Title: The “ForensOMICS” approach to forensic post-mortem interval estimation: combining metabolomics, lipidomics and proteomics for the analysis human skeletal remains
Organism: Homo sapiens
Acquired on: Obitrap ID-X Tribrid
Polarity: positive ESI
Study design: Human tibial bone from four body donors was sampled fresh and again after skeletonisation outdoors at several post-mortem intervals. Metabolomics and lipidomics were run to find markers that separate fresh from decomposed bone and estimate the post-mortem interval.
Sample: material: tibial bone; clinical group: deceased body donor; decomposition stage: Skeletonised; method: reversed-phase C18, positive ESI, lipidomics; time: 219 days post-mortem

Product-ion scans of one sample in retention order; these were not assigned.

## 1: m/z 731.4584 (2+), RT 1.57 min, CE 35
masses = np.array([133.0855, 142.1472, 150.0125, 173.4551, 173.4646, 175.0959, 177.1118, 192.0289, 195.7746, 221.1376, 309.1901, 353.2130, 404.4908, 405.7532, 503.3044, 547.3310, 715.5201, 1429.9457])
heights = np.array([100, 5, 6, 24, 44, 9, 44, 7, 7, 15, 11, 9, 9, 8, 9, 62, 36, 11])

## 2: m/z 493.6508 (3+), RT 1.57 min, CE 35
masses = np.array([133.0855, 140.4269, 145.7770, 146.0933, 147.3394, 147.3484, 147.3587, 147.3693, 147.3769, 148.4652, 155.0985, 166.3991, 173.4593, 177.1116, 177.6511, 199.1248, 199.6264, 221.1376, 225.4961, 251.1669, 283.1742, 318.8674, 335.7361, 354.2197, 393.7708, 397.2426, 452.8854, 1315.0568])
heights = np.array([100, 8, 7, 7, 9, 15, 27, 15, 11, 8, 16, 7, 67, 60, 7, 22, 11, 14, 7, 10, 10, 9, 10, 9, 9, 12, 9, 13])

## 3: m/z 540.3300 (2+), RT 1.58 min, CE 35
masses = np.array([103.0385, 111.0438, 131.0701, 133.0855, 137.0592, 155.0696, 173.4600, 175.0964, 177.1117, 195.1220, 221.1373, 227.1991, 239.1485, 241.2155, 243.1222, 283.1749, 287.1484, 327.2007, 328.2031, 341.1809, 371.2285, 523.3021, 523.3820, 523.4216, 524.4257, 675.3729, 826.4770, 936.6899])
heights = np.array([23, 12, 7, 100, 7, 9, 82, 8, 35, 14, 7, 8, 19, 33, 9, 16, 9, 92, 12, 11, 10, 15, 21, 13, 7, 7, 7, 8])

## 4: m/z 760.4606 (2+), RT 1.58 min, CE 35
masses = np.array([131.6061, 133.0854, 148.5060, 150.3719, 173.4631, 177.1118, 199.0889, 241.7024, 244.6340, 283.1737, 316.7322, 318.0050, 330.1824, 727.0960, 728.1266, 862.9678, 931.6465, 1316.6499])
heights = np.array([10, 57, 11, 12, 100, 12, 11, 13, 13, 14, 13, 17, 12, 15, 15, 16, 18, 15])

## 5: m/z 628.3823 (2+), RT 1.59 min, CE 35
masses = np.array([131.0699, 133.0855, 155.0699, 173.4537, 173.4630, 177.1118, 195.1221, 199.0964, 221.1375, 235.1168, 239.1483, 241.2158, 243.1224, 279.1449, 283.1744, 287.1481, 316.1798, 327.2005, 331.1743, 371.2277, 375.2014, 378.4044, 415.2535, 419.2276, 429.2324, 459.2802, 611.3531, 611.4361])
heights = np.array([7, 100, 6, 5, 38, 29, 12, 7, 6, 6, 18, 23, 8, 5, 16, 6, 5, 12, 6, 8, 6, 5, 48, 7, 8, 5, 9, 12])

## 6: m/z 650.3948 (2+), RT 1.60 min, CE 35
masses = np.array([133.0855, 137.0594, 155.0703, 173.4550, 173.4644, 175.0961, 177.1117, 195.1223, 239.1483, 283.1742, 287.1479, 327.2002, 331.1741, 363.2015, 371.2274, 375.2015, 415.2544, 419.2282, 422.4568, 459.2830, 463.2533, 633.3673, 740.1776, 925.2528, 958.0251, 1045.5985, 1223.9082, 1278.2853])
heights = np.array([100, 8, 13, 19, 50, 7, 36, 16, 19, 18, 15, 13, 10, 6, 8, 8, 9, 7, 7, 10, 11, 16, 6, 6, 6, 7, 7, 7])

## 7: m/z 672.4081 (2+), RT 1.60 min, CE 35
masses = np.array([131.0698, 133.0855, 137.0592, 155.0699, 173.4609, 177.1117, 195.1218, 221.1377, 239.1480, 241.2157, 243.1219, 283.1751, 320.4772, 327.2005, 331.1728, 371.2268, 375.2021, 413.0886, 415.2543, 419.2276, 459.2801, 473.2585, 503.3040, 655.3803, 655.4578, 655.5076, 709.2210, 1045.5957])
heights = np.array([9, 100, 8, 6, 56, 35, 6, 8, 13, 20, 7, 11, 5, 12, 5, 12, 9, 5, 6, 8, 45, 6, 5, 12, 15, 7, 5, 7])

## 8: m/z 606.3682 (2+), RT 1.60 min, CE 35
masses = np.array([111.0437, 111.2712, 112.3659, 120.0857, 121.7654, 122.5900, 131.7027, 133.0855, 135.3283, 143.7647, 144.8976, 153.1873, 159.9043, 169.3048, 173.4619, 239.1487, 239.6468, 240.0270, 338.9632, 352.0115, 404.2441, 412.0317, 451.4110, 598.9930, 643.4215])
heights = np.array([8, 7, 6, 8, 7, 7, 7, 48, 7, 7, 7, 8, 7, 8, 100, 11, 9, 9, 9, 10, 10, 11, 10, 10, 9])

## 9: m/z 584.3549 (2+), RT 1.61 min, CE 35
masses = np.array([117.9474, 128.0830, 131.0701, 133.0854, 151.9506, 170.6057, 173.4631, 177.1115, 195.1220, 222.3043, 239.1478, 241.2150, 243.1211, 264.6837, 282.8824, 283.1755, 327.2007, 371.2273, 385.2064, 406.4236, 415.2531, 511.1180, 599.9593, 1096.2629])
heights = np.array([8, 7, 10, 93, 9, 11, 100, 29, 13, 8, 18, 21, 11, 10, 10, 11, 12, 63, 12, 10, 14, 11, 10, 11])

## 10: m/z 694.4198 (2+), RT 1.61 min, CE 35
masses = np.array([124.2160, 128.0934, 133.0854, 159.7060, 162.9862, 173.4602, 177.1117, 214.6338, 220.8587, 231.9771, 239.1477, 244.4244, 283.1740, 287.1461, 298.8906, 415.2527, 463.2503, 677.3837, 694.4148, 733.9075, 1133.6512])
heights = np.array([8, 10, 71, 10, 12, 100, 26, 11, 13, 11, 15, 10, 20, 16, 14, 17, 16, 17, 15, 13, 17])

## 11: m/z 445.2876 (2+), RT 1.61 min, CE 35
masses = np.array([99.5415, 107.8111, 119.5922, 120.2366, 129.4044, 133.0855, 138.9099, 142.7176, 147.3366, 147.3464, 147.3566, 147.3661, 147.3756, 147.3859, 159.1369, 173.4594, 176.5858, 177.1117, 199.1241, 221.1384, 227.4158, 234.0393, 316.1824, 447.4510, 563.9552, 646.0934, 655.9825, 866.3131])
heights = np.array([7, 9, 8, 8, 9, 92, 10, 11, 16, 25, 34, 22, 24, 10, 12, 100, 11, 24, 24, 18, 12, 12, 16, 15, 15, 16, 14, 13])

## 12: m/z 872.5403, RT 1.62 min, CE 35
masses = np.array([107.1422, 128.1321, 133.0855, 154.1005, 177.2121, 209.1058, 241.0189, 450.5419, 549.5397, 554.0591, 756.4420, 872.5448])
heights = np.array([38, 37, 100, 48, 46, 48, 54, 54, 63, 56, 59, 71])

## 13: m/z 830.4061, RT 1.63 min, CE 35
masses = np.array([89.0596, 101.8673, 105.0696, 121.9047, 133.0857, 169.1435, 184.9608, 214.2647, 238.8572, 282.7821, 299.1644, 307.2310, 357.0942, 509.2932, 515.5129, 574.2275, 627.7498, 788.0097])
heights = np.array([50, 27, 38, 30, 100, 42, 44, 55, 47, 55, 57, 57, 48, 48, 49, 52, 56, 60])

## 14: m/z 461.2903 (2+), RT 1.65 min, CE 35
masses = np.array([121.0644, 133.0855, 134.0890, 147.3254, 147.3340, 147.3433, 147.3529, 147.3629, 147.3737, 147.3829, 165.0905, 165.2303, 173.4583, 177.1117, 179.1776, 209.1168, 221.1382, 249.4424, 275.5938, 302.2287, 416.2573, 424.2013, 533.8846, 615.3836, 641.3995, 768.5343, 790.4472, 801.1436])
heights = np.array([100, 72, 9, 9, 10, 12, 20, 22, 13, 11, 45, 9, 60, 20, 9, 14, 20, 9, 11, 9, 15, 11, 10, 23, 28, 35, 11, 15])

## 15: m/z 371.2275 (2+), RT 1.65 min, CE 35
masses = np.array([87.4397, 89.0593, 97.9541, 101.0597, 105.9206, 110.8125, 111.0437, 121.4954, 127.0130, 129.0543, 129.1019, 129.2032, 133.0855, 133.9360, 147.0649, 151.1342, 168.4748, 169.6127, 173.4566, 173.4662, 177.1115, 228.1317, 237.8811, 302.5289, 338.1904, 344.9760, 419.9315, 709.9896])
heights = np.array([9, 100, 11, 16, 10, 12, 18, 11, 10, 22, 23, 11, 74, 12, 26, 11, 15, 16, 88, 51, 18, 15, 15, 16, 15, 16, 15, 18])

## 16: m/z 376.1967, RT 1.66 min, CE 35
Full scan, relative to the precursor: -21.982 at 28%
masses = np.array([63.9700, 70.0649, 72.0893, 74.9047, 76.1108, 129.8374, 164.9199, 180.1078, 292.7827, 376.1960])
heights = np.array([7, 10, 8, 6, 7, 7, 14, 7, 8, 100])

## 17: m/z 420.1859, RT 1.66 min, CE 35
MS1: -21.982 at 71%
masses = np.array([71.0853, 72.0805, 85.1011, 137.0076, 149.0232, 164.9202, 179.1175, 275.9085, 369.1804, 420.1875])
heights = np.array([12, 7, 7, 7, 14, 8, 9, 7, 7, 100])

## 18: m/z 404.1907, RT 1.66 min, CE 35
masses = np.array([70.0651, 82.0965, 101.0499, 131.8731, 142.0161, 248.0973, 290.8824, 305.1217, 379.7880, 404.1909])
heights = np.array([9, 7, 7, 7, 7, 7, 6, 7, 7, 100])

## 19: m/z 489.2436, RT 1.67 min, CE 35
masses = np.array([70.0648, 87.0440, 89.0593, 90.9764, 133.0856, 164.9203, 165.0366, 182.1494, 195.8703, 198.8658, 226.9508, 295.1710, 489.2431])
heights = np.array([9, 12, 17, 13, 24, 9, 7, 7, 7, 7, 8, 7, 100])

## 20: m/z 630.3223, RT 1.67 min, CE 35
masses = np.array([89.0594, 109.8739, 133.0857, 284.1241, 369.3368, 431.1929, 499.8623, 513.9380, 557.8096, 614.2461, 630.3199])
heights = np.array([43, 13, 22, 23, 14, 16, 14, 13, 14, 16, 100])

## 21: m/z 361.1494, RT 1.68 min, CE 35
masses = np.array([116.0146, 147.8193, 164.9203, 195.8844, 208.2604, 220.8364, 329.7328, 354.6923, 361.1483])
heights = np.array([15, 16, 20, 17, 17, 17, 17, 16, 100])

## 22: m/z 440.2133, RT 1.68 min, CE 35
masses = np.array([70.0648, 87.0075, 89.0594, 121.0646, 128.0704, 129.1019, 133.0858, 165.0905, 214.8220, 243.3021, 269.1131, 298.1652, 302.9915, 326.1346, 423.3582])
heights = np.array([73, 27, 100, 93, 64, 36, 58, 48, 33, 26, 42, 38, 34, 38, 45])

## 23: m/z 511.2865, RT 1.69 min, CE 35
masses = np.array([70.0648, 89.0596, 103.0391, 129.9730, 130.9927, 133.0853, 137.0229, 149.0541, 306.8518, 310.7453, 396.2278])
heights = np.array([70, 100, 41, 37, 40, 53, 41, 35, 44, 44, 45])

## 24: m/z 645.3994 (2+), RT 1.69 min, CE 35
masses = np.array([121.0644, 133.0855, 165.0910, 173.4547, 173.4644, 175.0961, 177.1118, 221.1377, 225.1276, 229.6507, 243.1513, 251.6649, 269.1525, 293.0843, 309.1909, 353.2156, 394.0476, 459.2805, 460.2825, 628.4712, 633.4124, 645.4044, 724.0165, 811.4868, 926.9639, 1052.6342, 1168.7026, 1286.7294])
heights = np.array([42, 100, 9, 33, 69, 11, 58, 33, 17, 9, 10, 10, 25, 9, 11, 15, 9, 15, 11, 12, 10, 17, 10, 9, 10, 12, 14, 11])

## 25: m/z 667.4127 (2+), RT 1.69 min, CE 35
masses = np.array([121.0643, 127.7469, 131.0699, 131.0853, 133.0855, 135.1514, 141.4345, 147.0800, 164.2418, 172.7148, 173.4588, 177.1116, 185.2645, 191.1062, 199.1252, 221.1379, 223.8444, 225.1270, 269.1527, 284.1904, 309.1911, 429.9539, 658.8990, 667.4210, 801.7744, 919.2968, 1096.7875, 1212.7327])
heights = np.array([40, 6, 7, 9, 69, 7, 6, 9, 7, 6, 100, 35, 7, 8, 13, 30, 7, 11, 24, 9, 11, 9, 12, 12, 9, 9, 11, 11])

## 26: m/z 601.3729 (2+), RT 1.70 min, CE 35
masses = np.array([117.0907, 121.0644, 131.0698, 131.0852, 133.0855, 147.0801, 147.3568, 147.3662, 149.0956, 165.0903, 173.4620, 177.1116, 199.1249, 221.1379, 225.1269, 229.6511, 269.1529, 309.1901, 353.2167, 416.2578, 723.4379, 785.4936, 828.5130, 920.5552, 1008.6036, 1053.6368, 1080.6517, 1081.6520])
heights = np.array([9, 66, 10, 11, 100, 17, 19, 9, 10, 9, 41, 36, 16, 31, 19, 8, 38, 11, 8, 10, 12, 7, 8, 12, 8, 7, 23, 22])

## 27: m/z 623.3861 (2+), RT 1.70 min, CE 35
masses = np.array([121.0644, 131.0699, 131.0855, 133.0855, 147.0802, 165.0908, 173.4622, 175.0960, 177.1116, 221.1381, 225.1270, 233.8637, 257.8679, 269.1529, 353.2167, 362.6654, 400.1045, 489.2874, 561.6293, 623.3849, 727.9025, 784.4918, 828.5103, 916.5606, 948.1360, 964.5788, 1008.6060, 1124.6781])
heights = np.array([56, 11, 12, 100, 17, 18, 83, 11, 40, 33, 21, 9, 9, 32, 9, 9, 9, 10, 9, 12, 9, 12, 10, 16, 9, 11, 9, 18])

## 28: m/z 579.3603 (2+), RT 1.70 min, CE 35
masses = np.array([117.0906, 121.0644, 131.0699, 131.0852, 133.0855, 147.0801, 149.0961, 155.0987, 165.0906, 173.4623, 177.1117, 199.1248, 221.1378, 223.1115, 225.1268, 239.1481, 269.1532, 309.1905, 635.3840, 723.4333, 740.4576, 784.4901, 828.5117, 832.5084, 920.5581, 964.5793, 1036.6213, 1037.6276])
heights = np.array([9, 70, 13, 12, 100, 16, 11, 8, 14, 51, 49, 16, 29, 10, 13, 8, 38, 8, 9, 9, 15, 8, 10, 8, 8, 8, 36, 13])

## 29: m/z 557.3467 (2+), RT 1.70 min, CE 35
masses = np.array([105.0694, 106.0729, 117.0907, 121.0643, 131.0697, 131.0850, 133.0854, 147.0799, 165.0905, 173.4628, 175.0958, 177.1116, 199.1246, 221.1377, 225.1269, 269.1531, 353.2175, 371.2280, 372.2306, 496.8007, 540.4182, 635.3823, 723.4301, 740.4595, 920.5528, 975.5779, 992.5967, 993.5990])
heights = np.array([100, 4, 5, 30, 6, 7, 54, 11, 9, 24, 6, 27, 8, 11, 10, 14, 5, 7, 11, 4, 9, 5, 5, 6, 5, 5, 29, 7])

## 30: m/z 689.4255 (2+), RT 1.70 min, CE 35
masses = np.array([121.0644, 131.0852, 133.0855, 173.4546, 173.4638, 177.1116, 219.1223, 221.1380, 225.1268, 243.1511, 243.6531, 251.1425, 269.1527, 283.1744, 309.1893, 313.3091, 353.2161, 390.1850, 504.3118, 680.9725, 689.4341, 727.0614, 855.5134, 916.5677, 960.5883, 1004.6234, 1140.8107, 1184.7019])
heights = np.array([36, 11, 100, 12, 57, 61, 11, 30, 22, 22, 10, 10, 27, 17, 19, 10, 12, 12, 15, 13, 16, 12, 15, 11, 12, 10, 12, 11])
